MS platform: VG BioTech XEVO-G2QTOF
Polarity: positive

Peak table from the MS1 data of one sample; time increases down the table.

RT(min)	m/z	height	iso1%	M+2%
2.33	327.043	2.6e2	-	-
2.33	358.090	5.6e2	-	-
2.33	141.957	3.4e2	-	-
2.34	141.961	4.1e2	-	-
2.34	127.039	3.1e2	-	-
2.34	327.049	5.1e2	-	-
2.35	103.055	3.2e2	-	-
2.35	486.212	3.4e2	-	-
2.36	320.135	2.7e2	-	-
2.36	110.020	3.2e2	-	-
2.37	486.217	2.9e2	-	-
2.37	158.001	2.7e2	-	-
2.37	279.096	2.8e2	-	-
2.38	196.063	3.2e2	-	-
2.39	384.109	3.9e2	-	-
2.39	159.965	2.8e2	-	-
2.39	252.075	3.1e2	-	-
2.39	141.956	3.3e2	-	-
2.40	385.111	2.9e2	-	-
2.40	159.084	2.8e2	-	-
2.40	112.075	5.5e2	-	-
2.40	182.988	2.7e2	-	-
2.40	146.061	2.7e2	-	-
2.41	320.137	5.2e2	-	-
2.41	223.055	3.7e2	-	-
2.41	111.020	3.1e2	-	-
2.42	141.958	3.2e2	-	-
2.42	140.070	3.8e2	-	-
2.42	159.084	3.7e2	-	-
2.42	162.057	4.3e2	-	-
2.42	110.022	2.9e2	-	-
2.43	130.967	3.9e2	-	-
2.43	385.112	3.5e2	-	-
2.43	161.061	3.4e2	-	-
2.43	178.091	6.2e2	-	-
2.44	320.134	3.9e2	-	-
2.44	312.124	2.9e2	-	-
2.44	497.216	3.5e2	-	-
2.44	127.042	4.3e2	-	-
2.44	161.064	4.7e2	-	-
2.44	194.087	3.3e2	-	-
2.45	109.028	2.7e2	-	-
2.45	158.004	3.2e2	-	-
2.46	240.055	5.6e2	-	-
2.46	389.044	2.9e2	-	-
2.46	240.050	4.9e2	-	-
2.47	279.097	3.7e2	-	-
2.47	202.108	3.2e2	-	-
2.47	128.952	3.4e2	-	-
2.48	158.003	4.6e2	-	-
2.48	186.959	6.5e2	-	-
2.49	358.096	3.5e2	-	-
2.50	141.959	4.4e2	-	-
2.51	112.018	3.1e2	-	-
2.52	225.080	5.8e2	-	-
2.52	111.020	5.0e2	-	-
2.52	130.967	4.4e2	-	-
2.53	319.131	4.7e2	-	-
2.54	158.003	5.0e2	-	-
2.55	319.128	3.5e2	-	-
2.55	355.115	3.7e2	-	-
2.56	141.956	3.4e2	-	-
2.56	125.024	6.3e2	-	-
2.56	182.987	3.4e2	-	-
2.57	141.963	3.4e2	-	-
2.58	199.061	4.0e2	-	-
2.58	158.008	3.1e2	-	-
2.58	141.958	3.3e2	-	-
2.59	225.080	3.0e2	-	-
2.59	207.068	6.5e2	-	-
2.59	113.964	2.8e2	-	-
2.60	268.066	3.5e2	-	-
2.60	158.004	2.7e2	-	-
2.60	110.021	3.1e2	-	-
2.64	238.093	3.0e2	-	-
2.64	110.017	3.2e2	-	-
2.64	130.966	4.1e2	-	-
2.66	141.958	3.7e2	17	-
2.67	158.003	3.7e2	-	-
2.67	335.110	3.2e2	-	-
2.68	158.006	3.4e2	-	-
2.69	538.187	3.0e2	-	-
2.69	110.020	5.9e2	-	-
2.70	298.098	2.7e2	-	-
2.70	130.968	4.0e2	-	-
2.70	141.958	3.8e2	-	-
2.70	284.994	2.8e2	-	-
2.71	158.003	3.6e2	-	-
2.72	284.992	3.0e2	-	-
2.73	182.987	2.8e2	-	-
2.73	182.983	2.7e2	-	-
2.74	171.149	3.4e2	-	-
2.74	171.997	2.7e2	-	-
2.75	141.960	3.7e2	-	-
2.77	128.952	3.3e2	-	-
2.77	158.003	5.2e2	-	-
2.77	113.963	2.8e2	-	-
2.77	141.960	4.4e2	-	-
2.79	130.969	3.9e2	-	-
2.80	158.004	5.1e2	-	-
2.80	141.958	3.3e2	-	-
2.80	128.952	2.8e2	-	-
2.80	130.966	4.6e2	-	-
2.81	160.080	5.3e2	-	-
2.81	141.961	2.9e2	-	-
2.81	111.020	5.9e2	-	-
2.81	160.078	4.2e2	-	-
2.82	110.020	3.8e2	-	-
2.82	413.144	3.3e2	-	-
2.82	113.963	2.8e2	-	-
2.83	146.064	2.7e2	-	-
2.83	146.060	3.5e2	-	-
2.84	546.197	2.7e2	-	-
2.84	529.242	2.9e2	-	-
2.84	206.101	3.8e2	-	-
2.84	474.971	4.2e2	-	-
2.84	164.039	3.0e2	-	-
2.85	363.109	3.0e2	-	-
2.85	117.092	3.2e2	-	-
2.85	616.094	3.2e2	-	-
2.85	147.029	2.8e2	-	-
2.85	206.104	3.6e2	-	-
2.85	163.045	3.4e2	-	-
2.85	446.028	2.9e2	-	-
2.85	477.980	2.9e2	-	-
2.85	164.037	4.0e2	-	-
2.85	325.096	3.8e2	-	-
2.86	344.100	6.1e2	-	-
2.86	207.069	3.0e2	-	-
2.86	326.096	2.9e2	-	-
2.86	763.158	5.4e2	37	-
2.86	616.088	3.5e2	-	-
2.86	137.023	2.9e2	-	-
2.86	117.090	2.8e2	-	-
2.86	196.050	3.2e2	-	-
2.87	182.047	6.3e2	-	-
2.87	374.076	5.4e2	-	-
2.87	380.062	5.0e2	-	-
2.87	475.979	6.3e2	-	-
2.87	307.168	3.3e2	-	-
2.87	396.018	4.0e2	-	-
2.87	344.106	3.4e2	-	-
2.88	181.059	3.0e2	-	-
2.88	474.978	4.1e2	-	-
2.88	155.035	3.4e2	-	-
2.88	279.096	2.8e2	-	-
2.88	325.099	3.5e2	-	-
2.89	186.953	2.9e2	-	-
2.89	196.045	2.7e2	-	-
2.89	380.059	2.7e2	-	-
2.89	343.102	2.8e2	-	-
2.90	475.987	2.7e2	-	-
2.90	158.001	2.7e2	-	-
2.91	191.035	5.7e2	-	-
2.91	141.960	3.9e2	-	-
2.91	186.957	5.3e2	-	-
2.91	158.005	3.0e2	-	-
2.91	128.950	3.2e2	-	-
2.92	188.069	2.8e2	-	-
2.93	141.957	3.1e2	-	-
2.93	158.000	3.1e2	-	-
2.93	158.083	2.9e2	-	-
2.93	162.044	3.3e2	-	-
2.94	180.056	4.2e2	-	-
2.94	158.079	4.0e2	-	-
2.94	112.020	3.6e2	-	-
2.94	162.041	2.8e2	-	-
2.94	180.050	3.0e2	-	-
2.95	158.095	3.0e2	-	-
2.95	141.959	3.6e2	-	-
2.97	112.019	3.9e2	-	-
2.97	130.969	2.8e2	-	-
2.98	179.109	3.0e2	-	-
2.98	199.989	2.7e2	-	-
2.99	110.020	4.7e2	-	-
2.99	158.004	5.0e2	-	-
3.00	111.020	5.3e2	-	-
3.00	128.951	2.9e2	-	-
3.00	130.050	3.0e2	-	-
3.00	182.987	2.7e2	-	-
3.01	226.081	2.7e2	-	-
3.02	425.087	6.1e2	-	-
3.02	404.158	5.6e2	-	-
3.02	440.044	3.7e2	-	-
3.03	440.038	4.1e2	-	-
3.03	175.038	2.7e2	-	-
3.03	184.116	6.2e2	-	-
3.03	186.961	3.9e2	-	-
3.03	224.071	2.7e2	-	-
3.03	185.126	3.8e2	-	-
3.03	175.042	3.6e2	-	-
3.04	185.119	3.2e2	-	-
3.04	452.119	3.1e2	-	-
3.04	548.038	4.0e2	-	-
3.04	203.130	5.9e2	-	-
3.04	381.142	5.6e2	-	-
3.04	141.960	2.8e2	-	-
3.04	467.069	3.8e2	-	-
3.05	425.083	5.0e2	-	-
3.05	111.020	3.6e2	-	-
